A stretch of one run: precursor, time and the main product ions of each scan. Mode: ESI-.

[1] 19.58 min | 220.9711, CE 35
[59.013, 999]
[166.983, 732]
[100.933, 446]
[166.148, 420]
[68.901, 379]
[101.023, 371]

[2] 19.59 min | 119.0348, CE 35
[59.014, 999]

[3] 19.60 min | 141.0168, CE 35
[59.014, 999]

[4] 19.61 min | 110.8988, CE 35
[100.958, 999]
[51.613, 899]
[78.540, 809]
[101.054, 782]
[96.475, 750]
[51.347, 737]
[86.609, 733]
[91.780, 729]
[75.601, 721]
[61.546, 719]
[73.405, 697]

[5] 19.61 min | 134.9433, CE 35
[59.013, 999]
[99.925, 784]
[51.049, 476]
[64.946, 399]
[50.967, 399]
[75.925, 397]
[69.025, 371]

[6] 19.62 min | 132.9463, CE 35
[59.013, 999]
[115.003, 196]
[50.324, 189]
[67.410, 179]
[124.262, 173]
[74.222, 171]
[53.446, 169]
[75.986, 162]
[79.434, 152]

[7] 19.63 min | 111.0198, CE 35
[111.020, 999]
[71.023, 462]
[50.960, 446]

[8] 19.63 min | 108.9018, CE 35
[82.023, 999]
[92.662, 939]
[85.662, 920]
[88.046, 900]
[54.076, 849]
[60.197, 819]

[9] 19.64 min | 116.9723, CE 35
[59.013, 999]
[99.925, 600]
[56.498, 287]
[57.300, 279]
[79.011, 258]

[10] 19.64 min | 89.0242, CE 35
[89.024, 999]
[66.450, 545]
[72.636, 478]
[67.789, 470]
[73.967, 470]
[65.333, 424]

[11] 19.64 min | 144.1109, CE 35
[61.988, 999]
[63.026, 678]
[51.028, 653]
[59.013, 646]
[144.110, 602]

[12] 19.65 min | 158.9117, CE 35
[59.014, 999]
[60.017, 71]
[60.993, 33]
[61.018, 32]
[149.990, 21]

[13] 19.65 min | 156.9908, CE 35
[59.014, 999]

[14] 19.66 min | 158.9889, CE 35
[59.014, 999]
[61.018, 50]
[60.017, 28]

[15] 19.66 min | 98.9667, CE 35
[60.993, 999]
[59.013, 619]
[51.954, 223]
[60.946, 223]
[60.988, 222]
[94.940, 221]

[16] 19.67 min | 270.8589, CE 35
[59.013, 999]
[225.422, 640]
[59.063, 621]
[92.276, 586]
[257.643, 576]
[104.187, 574]
[55.770, 570]
[146.723, 567]
[155.431, 558]
[53.668, 554]
[258.388, 549]
[72.395, 549]
[178.239, 538]
[63.567, 524]

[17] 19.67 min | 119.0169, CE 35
[59.014, 999]

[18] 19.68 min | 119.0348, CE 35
[59.014, 999]

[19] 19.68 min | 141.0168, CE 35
[59.013, 999]

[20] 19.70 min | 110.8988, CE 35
[75.603, 999]
[101.299, 804]
[50.432, 787]
[68.962, 761]
[68.970, 757]
[58.736, 730]

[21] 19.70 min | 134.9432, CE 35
[99.925, 999]
[59.013, 757]
[63.890, 486]
[83.013, 463]

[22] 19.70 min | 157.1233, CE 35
[59.014, 999]

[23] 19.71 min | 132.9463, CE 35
[59.013, 999]
[57.433, 228]
[114.388, 224]
[57.445, 221]
[53.604, 217]
[54.852, 197]
[55.037, 193]
[56.163, 191]

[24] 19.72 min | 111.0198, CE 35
[111.019, 999]
[61.895, 539]
[82.317, 487]
[72.171, 481]
[70.463, 479]
[51.162, 475]
[67.735, 470]
[88.298, 439]

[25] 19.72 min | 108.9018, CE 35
[87.809, 999]
[55.369, 972]
[94.096, 963]
[88.937, 950]
[79.697, 903]
[79.570, 873]
[78.671, 832]
[57.522, 832]
[60.233, 812]
[100.067, 803]
[57.282, 767]

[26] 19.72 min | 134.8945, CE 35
[134.894, 999]
[99.925, 515]
[59.013, 390]
[53.966, 165]
[54.058, 158]

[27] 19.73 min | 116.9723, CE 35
[59.013, 999]
[99.925, 873]
[81.579, 330]
[58.354, 301]
[105.807, 288]
[61.493, 286]
[52.095, 276]

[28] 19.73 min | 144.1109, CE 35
[61.988, 999]
[87.725, 580]
[50.980, 550]
[85.303, 539]
[57.067, 537]
[68.152, 512]

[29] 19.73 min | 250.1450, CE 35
[250.144, 999]
[241.800, 134]
[164.096, 130]
[58.951, 122]
[75.906, 109]

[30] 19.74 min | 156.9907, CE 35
[59.014, 999]

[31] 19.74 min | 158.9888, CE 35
[59.014, 999]
[61.018, 54]
[60.017, 37]
[60.993, 33]

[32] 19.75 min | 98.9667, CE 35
[60.993, 999]
[59.013, 597]
[50.908, 265]
[87.058, 248]

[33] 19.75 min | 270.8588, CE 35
[59.013, 999]
[72.265, 795]
[69.117, 717]
[87.031, 665]
[62.096, 620]
[62.318, 618]
[65.728, 606]
[75.373, 605]
[197.435, 600]
[55.470, 599]
[76.539, 595]
[140.568, 578]

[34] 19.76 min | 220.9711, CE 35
[59.013, 999]
[185.017, 681]
[187.143, 679]
[51.064, 650]
[109.844, 649]
[205.962, 601]

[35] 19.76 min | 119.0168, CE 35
[59.014, 999]

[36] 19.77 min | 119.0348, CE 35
[59.014, 999]

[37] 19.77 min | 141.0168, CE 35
[59.014, 999]

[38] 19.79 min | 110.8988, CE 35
[95.167, 999]
[55.524, 927]
[82.606, 896]
[56.714, 882]
[72.719, 873]
[96.406, 860]

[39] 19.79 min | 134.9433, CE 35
[99.925, 999]
[59.013, 720]
[51.023, 429]
[72.907, 401]

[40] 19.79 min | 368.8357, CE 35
[132.946, 999]
[59.013, 992]
[220.757, 891]
[77.077, 788]
[260.321, 757]
[58.927, 712]

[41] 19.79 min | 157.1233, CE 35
[59.014, 999]

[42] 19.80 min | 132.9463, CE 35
[59.013, 999]
[52.751, 173]
[64.148, 167]
[50.536, 159]
[85.635, 159]
[50.535, 155]
[105.249, 153]

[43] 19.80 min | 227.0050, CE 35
[59.014, 999]
[166.983, 198]
[148.972, 88]
[71.018, 39]

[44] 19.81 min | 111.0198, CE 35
[111.019, 999]
[55.047, 819]
[59.441, 772]
[88.770, 764]
[62.021, 758]
[62.827, 749]
[65.811, 716]

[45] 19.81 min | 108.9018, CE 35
[88.729, 999]
[77.106, 981]
[58.546, 946]
[60.782, 941]
[50.144, 933]
[105.974, 929]
[74.446, 921]
[51.252, 911]
[76.868, 891]

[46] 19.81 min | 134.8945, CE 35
[134.894, 999]
[59.013, 401]
[99.925, 327]
[70.974, 146]
[110.137, 145]
[111.883, 142]
[70.085, 122]

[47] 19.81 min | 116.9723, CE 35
[59.013, 999]
[99.925, 732]
[89.872, 394]
[69.068, 350]
[77.946, 333]

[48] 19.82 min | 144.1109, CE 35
[61.988, 999]
[144.111, 972]
[125.762, 607]
[53.571, 554]
[124.272, 500]
[91.661, 496]
[82.335, 494]
[131.348, 466]
[65.348, 446]

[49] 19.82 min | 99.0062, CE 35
[60.993, 999]
[59.013, 310]
[85.548, 227]
[60.227, 218]
[72.667, 215]
[75.569, 209]
[51.968, 205]
[61.212, 192]
[54.420, 185]
[96.302, 181]
[93.761, 181]

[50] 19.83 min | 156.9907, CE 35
[59.014, 999]

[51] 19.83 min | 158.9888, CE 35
[59.014, 999]
[60.993, 44]
[61.018, 43]

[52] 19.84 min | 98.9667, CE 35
[60.993, 999]
[59.013, 446]
[67.002, 221]
[52.985, 211]
[66.017, 197]

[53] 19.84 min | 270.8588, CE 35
[59.013, 999]
[50.025, 460]
[153.842, 451]
[131.955, 444]
[258.110, 438]
[88.938, 391]

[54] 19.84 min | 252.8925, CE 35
[59.013, 999]
[195.072, 416]
[234.767, 391]
[129.858, 352]
[74.878, 327]

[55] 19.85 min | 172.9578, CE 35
[154.947, 999]
[53.129, 337]
[95.208, 310]
[64.382, 300]
[57.801, 294]
[155.716, 289]
[93.867, 281]
[61.644, 274]
[72.631, 272]

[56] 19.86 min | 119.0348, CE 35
[59.014, 999]

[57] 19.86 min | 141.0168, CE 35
[59.014, 999]

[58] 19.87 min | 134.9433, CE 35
[99.925, 999]
[59.013, 565]
[78.953, 369]
[107.036, 365]

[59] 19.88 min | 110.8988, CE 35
[94.216, 999]
[54.693, 968]
[83.401, 879]
[85.763, 818]

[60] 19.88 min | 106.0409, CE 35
[59.014, 999]
[65.014, 190]
[60.017, 160]
[69.011, 88]

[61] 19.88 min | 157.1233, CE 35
[59.014, 999]

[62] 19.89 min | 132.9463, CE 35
[59.014, 999]
[73.244, 179]
[130.615, 177]
[93.698, 149]

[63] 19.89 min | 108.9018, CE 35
[53.669, 999]
[98.736, 677]
[57.152, 658]

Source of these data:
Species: Vibrio cholerae
Mass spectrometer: Thermo Fusion Orbitrap
This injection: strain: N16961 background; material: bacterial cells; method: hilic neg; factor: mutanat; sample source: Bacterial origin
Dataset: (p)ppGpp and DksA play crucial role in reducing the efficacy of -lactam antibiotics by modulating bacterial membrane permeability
